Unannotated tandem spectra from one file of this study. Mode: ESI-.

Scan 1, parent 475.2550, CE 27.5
m/z|height
59.012|100
71.012|1
96.959|17
101.023|1
128.034|2
271.061|1
415.122|2

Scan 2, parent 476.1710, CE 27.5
m/z|height
58.028|8
59.012|5
61.987|2
74.023|18
82.029|2
86.023|6
87.055|3
90.001|2
96.959|5
99.055|15
101.071|3
112.039|2
123.055|2
125.036|2
125.096|4
127.050|3
128.034|38
135.055|4
141.066|4
143.045|60
145.061|2
146.045|4
153.066|4
160.006|17
166.098|3
167.046|4
169.086|2
177.034|4
179.045|11
181.061|2
197.056|2
210.088|8
254.079|17
272.089|33
288.067|7
306.077|100

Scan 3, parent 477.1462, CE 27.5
m/z|height
59.012|4
71.012|2
72.992|3
75.007|32
89.023|6
117.018|2
133.013|1
134.986|1
135.029|100

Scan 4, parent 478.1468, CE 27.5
m/z|height
59.012|2
84.044|6
96.959|1
97.015|3
102.055|7
106.065|19
110.023|21
124.039|3
126.055|8
128.034|40
134.060|76
135.063|1
146.045|6
154.013|26
158.097|1
159.055|7
169.037|23
170.045|6
172.024|2
173.071|2
173.108|2
177.066|5
178.050|35
201.103|14
203.082|1
219.113|2
243.114|2
245.093|25
263.104|6
289.083|21
307.094|100
308.097|3
416.146|1

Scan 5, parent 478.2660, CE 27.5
m/z|height
55.018|10
58.028|32
59.012|74
69.033|9
71.012|13
73.028|72
75.007|2
83.012|79
85.028|1
89.023|1
99.007|2
99.044|2
100.039|13
101.023|46
105.018|3
113.023|23
125.023|2
131.034|6
140.034|14
141.961|1
142.002|2
142.050|89
143.034|3
197.154|3
199.131|1
202.072|7
204.930|1
215.165|100
216.167|2
217.004|2
239.165|3
257.176|27
287.187|7
298.204|3
305.186|2
317.198|3

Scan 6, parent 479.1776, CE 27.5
m/z|height
59.012|80
61.987|2
71.012|26
71.049|1
73.028|61
83.012|15
85.028|100
85.048|2
89.023|9
96.959|1
97.028|1
99.008|4
101.023|53
103.039|10
113.023|14
119.034|5
125.023|2
131.034|5
143.034|6
149.045|12
155.033|3
161.045|22
163.112|2
171.066|13
181.123|4
183.101|2
199.134|3
203.055|2
207.102|7
221.066|9
225.113|12
243.124|10
253.094|2
307.104|36
391.199|2
393.141|4

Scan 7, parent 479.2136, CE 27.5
m/z|height
59.012|82
69.033|1
71.012|26
73.028|51
83.012|12
84.950|1
85.028|100
85.048|1
87.007|2
89.023|10
96.959|2
97.028|3
99.007|12
101.023|53
103.039|8
113.023|22
119.034|5
125.023|2
125.096|3
128.034|1
131.034|6
143.034|5
149.045|12
161.044|21
163.111|5
171.065|11
181.122|10
199.133|10
203.055|2
207.102|20
221.066|8
225.113|34
243.124|23
307.104|36
393.141|5
479.214|71

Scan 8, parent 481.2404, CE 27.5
m/z|height
61.987|100

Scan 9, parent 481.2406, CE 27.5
m/z|height
61.987|100

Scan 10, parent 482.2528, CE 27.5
m/z|height
55.017|10
58.028|22
59.013|47
71.013|9
73.028|44
83.012|54
93.875|6
97.130|5
99.043|6
100.039|46
101.023|51
113.023|10
140.034|11
142.050|100
161.044|10
189.242|6
202.072|26
243.197|82
285.208|26
482.253|57

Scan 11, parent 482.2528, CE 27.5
m/z|height
56.999|5
58.028|10
59.012|47
73.028|48
76.026|5
83.012|71
100.039|10
101.023|32
113.023|13
140.034|9
142.050|65
205.798|6
231.177|7
243.196|100
243.220|11
285.207|39
429.437|7
482.254|42

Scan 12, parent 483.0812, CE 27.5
m/z|height
78.958|1
79.956|2
96.934|2
96.959|100
114.933|1
119.049|1
137.060|9
261.009|1

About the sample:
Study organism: Physcomitrium patens
MS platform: Q Exactive
Study: Reference metabolome of Physcomitrium patens, several tissues, redundant spectra removed
